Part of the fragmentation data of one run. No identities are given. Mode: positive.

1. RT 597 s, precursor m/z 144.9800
121.966 = 100; 62.929 = 19; 103.956 = 13; 144.983 = 4

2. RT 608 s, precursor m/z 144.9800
121.966 = 100; 62.929 = 21; 103.956 = 16; 144.982 = 5

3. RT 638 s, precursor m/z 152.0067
88.004 = 100; 97.010 = 20; 133.975 = 17; 89.002 = 15; 68.049 = 10

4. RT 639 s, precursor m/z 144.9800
121.966 = 100; 62.929 = 21; 103.956 = 13; 144.982 = 3; 120.965 = 2

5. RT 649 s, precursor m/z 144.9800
121.966 = 100; 62.929 = 18; 103.955 = 14; 144.983 = 3

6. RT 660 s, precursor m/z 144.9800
121.966 = 100; 62.929 = 20; 103.955 = 15; 144.981 = 3

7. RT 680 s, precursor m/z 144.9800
121.966 = 100; 62.929 = 21; 103.955 = 18; 124.004 = 3

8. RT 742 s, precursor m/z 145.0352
122.019 = 100; 121.966 = 19; 84.960 = 11; 97.008 = 7; 126.955 = 4; 104.009 = 3; 62.929 = 3; 103.955 = 2

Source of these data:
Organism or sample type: Rattus norvegicus
MS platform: Q Exactive
Study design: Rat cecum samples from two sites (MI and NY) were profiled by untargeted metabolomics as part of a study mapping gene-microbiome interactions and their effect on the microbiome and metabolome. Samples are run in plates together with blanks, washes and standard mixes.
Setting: site MI
Method: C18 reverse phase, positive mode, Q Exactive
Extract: 50% MeOH
Material: cecum
Project: CMI - SEED - Cecum Metabolomics
Tags: rat, cecum, SEED, CMI
MassIVE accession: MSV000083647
